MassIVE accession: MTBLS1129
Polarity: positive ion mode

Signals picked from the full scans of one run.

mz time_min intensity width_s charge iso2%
758.972 2.71 6.4e3 3 - -
777.884 2.71 5.2e3 3 2 -
758.769 2.71 4.9e3 3 1 -
282.907 2.71 4.1e3 2 - -
948.462 2.71 3.8e3 4 - -
759.373 2.71 3.2e3 3 - -
948.214 2.71 3.1e3 3 2 -
758.574 2.71 2.0e3 3 - -
256.954 2.72 3.7e3 8 - -
749.625 2.72 2.6e3 2 - -
474.235 2.72 2.2e3 2 3 -
749.373 2.73 3.4e3 3 2 -
236.995 2.73 3.4e3 2 - -
948.963 2.74 2.3e3 4 - -
457.753 2.74 2.2e3 2 2 -
487.723 2.74 2.2e3 3 2 -
490.727 2.74 2.1e3 2 2 -
478.489 2.75 1.1e4 2 - -
478.237 2.75 9.6e3 2 2 -
637.312 2.75 6.0e3 2 1 -
637.978 2.75 3.8e3 2 - -
478.989 2.75 2.9e3 2 - -
275.987 2.75 2.2e3 9 - -
487.974 2.75 2.1e3 2 - -
453.209 2.75 8.8e3 2 1 -
538.783 2.75 7.7e3 2 - -
538.534 2.75 6.0e3 2 2 -
539.284 2.75 2.2e3 3 - -
431.225 2.76 2.0e3 3 - -
360.236 2.76 4.6e3 3 1 -
254.141 2.77 2.3e3 3 - -
359.103 2.77 2.0e3 2 - -
302.926 2.78 2.5e3 188 - -
236.999 2.78 3.0e3 3 - -
509.266 2.78 2.1e3 2 - -
195.091 2.79 2.4e3 2 - -
240.968 2.79 2.3e3 10 - -
441.788 2.79 7.0e3 3 2 -
882.564 2.79 3.2e3 2 1 -
294.861 2.79 2.5e3 3 3 -
451.213 2.80 9.4e3 2 1 -
446.259 2.80 3.3e3 2 1 -
241.999 2.80 3.2e3 3 - -
177.951 2.80 2.9e3 10 - -
473.196 2.80 2.4e3 2 - -
555.362 2.80 4.6e3 2 1 -
195.960 2.81 2.6e3 23 - -
256.191 2.81 2.4e3 2 - -
167.549 2.81 3.9e3 53 - -
236.995 2.81 3.4e3 3 - -
263.928 2.81 2.8e3 13 - -
216.083 2.81 2.3e3 3 - -
204.888 2.83 2.3e3 45 - -
258.130 2.83 2.2e3 9 - -
459.279 2.84 9.2e3 3 1 -
497.236 2.84 4.3e3 2 - -
271.916 2.84 3.9e3 8 - -
236.180 2.84 4.9e3 3 - -
163.058 2.85 2.2e3 3 - -
236.070 2.86 3.1e3 2 - -
565.604 2.87 1.2e4 2 3 -
594.615 2.87 9.0e3 2 3 -
578.251 2.87 2.4e3 2 - -
495.241 2.87 4.5e3 2 1 -
416.226 2.87 3.3e3 3 - -
490.289 2.87 2.1e3 3 - -
257.979 2.88 1.1e4 12 - -
259.150 2.88 2.0e3 6 - -
282.907 2.90 4.7e3 2 - -
176.554 2.90 3.9e3 226 - -
475.323 2.90 3.4e3 2 1 -
236.999 2.90 3.2e3 3 - -
236.073 2.90 3.1e3 5 - -
598.572 2.90 2.2e3 3 - -
503.305 2.91 3.7e3 2 1 -
699.405 2.92 2.3e3 3 1 -
278.027 2.92 2.2e3 9 - -
257.975 2.93 1.1e4 3 - -
506.507 2.94 2.1e3 2 2 -
271.916 2.95 3.8e3 5 - -
240.965 2.95 2.6e3 2 - -
258.979 2.95 2.3e3 60 - -
506.759 2.95 2.2e3 3 - -
263.928 2.95 2.6e3 4 - -
539.267 2.95 2.1e3 2 - -
245.917 2.97 2.9e3 5 - -
272.933 2.97 1.2e4 33 - -
569.313 2.97 8.3e3 2 1 -
216.083 2.97 2.1e3 3 - -
186.036 2.98 3.7e3 181 - -
271.164 2.98 2.1e3 3 - -
255.010 2.99 2.1e3 3 - -
183.184 3.00 3.4e3 3 - -
154.004 3.01 3.5e3 261 - -
219.899 3.01 2.4e3 3 - -
318.878 3.02 1.2e4 2 - -
280.100 3.02 1.1e4 2 - -
188.918 3.02 1.1e4 2 - -
88.022 3.02 7.6e3 2 - -
231.907 3.02 7.4e3 46 - -
100.113 3.02 6.2e3 1 - -
368.848 3.02 5.9e3 2 - -
458.858 3.02 4.4e3 2 - -
225.198 3.02 3.4e3 2 - -
77.037 3.02 3.1e3 2 - -
317.056 3.02 2.5e3 2 - -
461.805 3.02 2.5e3 2 - -
361.870 3.02 2.4e3 2 - -
302.081 3.02 2.0e3 2 - -
245.914 3.02 2.9e3 16 - -
229.142 3.03 2.0e3 3 - -
608.385 3.03 9.7e3 2 1 -
783.849 3.03 4.9e3 3 2 -
613.338 3.03 3.3e3 3 - -
260.925 3.03 2.7e3 39 - -
535.555 3.03 2.1e3 3 - -
626.844 3.04 7.0e3 3 2 -
626.591 3.04 5.2e3 2 2 -
240.968 3.04 2.4e3 3 - -
278.027 3.04 2.1e3 10 - -
195.958 3.05 2.2e3 29 - -
270.205 3.06 3.4e3 2 - -
145.001 3.06 3.0e3 19 - -
204.886 3.06 2.0e3 3 - -
689.115 3.07 1.4e4 3 2 -
559.084 3.07 3.0e3 2 - -
559.486 3.07 3.0e3 3 - -
498.800 3.07 2.2e3 2 2 -
459.913 3.07 2.2e3 3 - -
552.095 3.08 1.2e4 3 - -
552.297 3.08 4.8e3 3 - -
698.854 3.08 4.3e3 3 2 -
698.605 3.08 3.1e3 3 2 -
236.070 3.08 2.9e3 3 - -
861.387 3.08 2.7e3 3 2 -
918.481 3.08 2.7e3 3 3 -
656.593 3.08 2.4e3 3 2 -
861.136 3.08 2.3e3 3 2 -
271.913 3.08 3.6e3 4 - -
652.411 3.09 5.1e3 2 1 -
257.975 3.10 1.0e4 5 - -
326.067 3.10 3.9e3 3 - -
843.377 3.10 2.6e3 3 2 -
675.309 3.10 2.3e3 2 - -
675.102 3.10 2.7e3 2 - -
843.626 3.10 2.6e3 3 2 -
674.902 3.10 2.3e3 3 - -
216.083 3.11 2.1e3 3 - -
271.151 3.11 2.6e3 3 - -
230.889 3.12 2.9e3 69 - -
147.035 3.12 2.8e3 29 - -
726.342 3.12 2.6e3 3 2 -
125.037 3.12 2.5e3 114 - -
245.917 3.12 2.9e3 3 - -
236.073 3.13 2.5e3 5 - -
274.965 3.13 3.9e3 4 - -
696.434 3.14 3.1e3 3 - -
240.965 3.14 2.3e3 7 - -
118.122 3.14 8.9e3 74 - -
282.907 3.14 4.7e3 2 - -
245.914 3.14 2.8e3 7 - -
217.107 3.15 8.4e3 4 - -
263.928 3.15 2.2e3 24 - -
713.422 3.15 7.3e3 2 1 11
173.079 3.15 4.0e3 4 - -
357.214 3.15 3.7e3 2 2 -
291.112 3.15 2.3e3 6 - -
223.112 3.15 2.3e3 3 - -
249.915 3.15 2.2e3 2 - -
260.185 3.16 1.4e4 2 - -
236.995 3.16 3.4e3 5 - -
301.075 3.16 3.0e3 108 1 -
223.115 3.16 2.1e3 4 - -
460.254 3.17 3.9e3 2 1 -
236.070 3.17 3.0e3 12 - -
282.903 3.19 5.1e3 9 - -
177.951 3.19 2.9e3 37 - -
241.999 3.19 2.7e3 2 - -
257.979 3.19 1.0e4 5 - -
740.463 3.19 2.7e3 2 1 -
188.069 3.21 3.3e3 5 - -
236.674 3.21 2.2e3 2 - -
257.975 3.21 9.3e3 8 - -
472.344 3.21 3.3e3 3 1 -
249.918 3.21 2.6e3 47 - -
167.548 3.22 3.7e3 13 - -
271.916 3.22 3.6e3 13 - -
299.893 3.22 2.1e3 47 - -
282.907 3.23 4.4e3 3 - -
257.979 3.23 8.9e3 3 - -
199.188 3.23 4.3e3 122 - -
588.517 3.23 2.4e3 2 - -
320.119 3.23 2.4e3 4 - -
265.223 3.24 6.3e3 3 2 -
588.723 3.24 2.5e3 2 - -
240.968 3.24 2.2e3 4 - -
735.391 3.24 2.2e3 2 - -
735.645 3.24 2.0e3 3 - -
265.220 3.24 6.4e3 3 - -
278.027 3.24 2.1e3 10 - -
